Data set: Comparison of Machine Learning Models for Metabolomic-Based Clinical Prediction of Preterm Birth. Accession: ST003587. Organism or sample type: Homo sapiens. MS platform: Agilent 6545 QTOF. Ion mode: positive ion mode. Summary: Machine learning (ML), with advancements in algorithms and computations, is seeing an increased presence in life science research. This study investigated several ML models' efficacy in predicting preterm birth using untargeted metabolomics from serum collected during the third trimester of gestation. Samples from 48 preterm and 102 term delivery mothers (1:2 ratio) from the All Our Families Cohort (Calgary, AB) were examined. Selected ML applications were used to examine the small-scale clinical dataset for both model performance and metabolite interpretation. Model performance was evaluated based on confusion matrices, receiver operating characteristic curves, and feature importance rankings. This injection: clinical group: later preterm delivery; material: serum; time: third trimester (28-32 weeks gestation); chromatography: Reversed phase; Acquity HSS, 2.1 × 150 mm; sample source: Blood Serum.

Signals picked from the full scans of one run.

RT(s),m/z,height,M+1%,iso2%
230,618.317,5.5e2,-,-
230,197.079,2.9e3,-,-
230,197.128,1.1e3,-,-
230,272.125,8.1e2,-,-
230,295.129,7.9e2,-,-
230,97.065,5.2e2,-,-
230,243.120,2.9e3,9,-
230,501.267,1.6e3,-,-
230,182.034,1.4e3,-,-
230,160.052,1.3e3,-,-
230,360.188,7.1e2,-,-
230,139.075,5.8e2,-,-
230,433.232,5.7e2,-,-
230,240.121,5.1e2,-,-
230,111.080,4.8e2,-,-
230,184.032,4.6e2,-,-
231,246.170,3.0e3,12,-
231,269.126,2.0e3,-,-
231,169.133,1.5e3,-,-
231,408.248,7.4e2,-,-
231,177.052,5.7e2,-,-
231,269.099,5.6e2,-,-
231,361.172,1.3e3,-,-
231,188.070,1.2e3,-,-
231,333.115,1.0e3,-,-
231,291.131,9.4e2,-,-
231,281.133,5.6e2,-,-
231,217.105,4.8e2,-,-
231,529.293,2.9e3,-,-
231,287.137,4.6e2,-,-
232,543.278,2.3e3,-,-
232,490.251,1.3e3,32,-
232,575.303,7.9e2,-,-
232,168.019,6.4e2,-,-
232,506.303,8.6e2,-,-
232,195.063,6.4e2,-,-
232,524.283,1.6e3,31,-
232,215.089,1.2e3,-,-
232,123.116,9.2e2,-,-
232,295.078,7.2e2,-,-
233,193.047,2.1e3,-,-
233,224.163,1.5e3,-,-
233,299.146,1.1e3,-,-
233,256.024,1.0e3,-,-
234,138.091,1.7e3,-,-
234,250.084,1.2e3,-,-
234,90.091,1.2e3,-,-
234,171.065,9.2e2,-,-
234,302.084,4.6e2,-,-
234,530.298,6.1e2,-,-
234,167.072,5.4e2,-,-
234,152.107,5.1e2,-,-
234,446.226,1.1e3,-,-
234,211.144,5.4e2,-,-
235,330.178,2.3e3,16,-
235,208.094,1.3e3,-,-
235,233.126,3.1e3,-,-
235,258.206,7.2e2,-,-
235,160.957,5.2e2,-,-
235,256.061,4.7e2,-,-
235,197.128,1.1e3,-,-
236,144.102,1.8e3,-,-
236,125.107,9.4e2,-,-
236,88.039,8.2e2,-,-
236,437.224,6.6e2,-,-
236,125.060,3.3e3,-,-
236,246.170,3.2e3,16,-
236,179.128,1.1e3,-,-
236,352.222,8.3e2,-,-
236,280.123,7.6e2,-,-
236,128.070,7.4e2,-,-
236,301.126,4.9e2,-,-
236,214.007,2.6e3,-,-
236,445.230,2.4e3,-,-
236,122.097,2.1e3,-,-
236,289.125,2.0e3,-,-
236,521.295,1.6e3,26,-
236,147.041,1.5e3,-,-
236,225.160,1.3e3,-,-
236,125.541,8.7e2,-,-
236,191.030,4.6e2,-,-
237,194.118,3.0e3,-,-
237,338.193,1.2e3,-,-
237,413.215,6.3e2,-,-
237,386.154,5.4e2,-,-
237,344.227,2.2e3,14,-
237,478.251,2.1e3,24,-
237,178.084,1.9e3,-,-
237,245.127,1.6e3,22,-
237,488.272,1.1e3,32,-
237,256.116,8.3e2,-,-
237,265.154,7.4e2,-,-
237,303.131,7.4e2,-,-
237,327.201,6.7e2,-,-
237,146.056,5.8e2,-,-
237,223.145,5.8e2,-,-
237,206.079,4.7e2,-,-
237,255.170,2.6e3,17,-
237,176.068,1.9e3,-,-
237,170.081,1.1e3,-,-
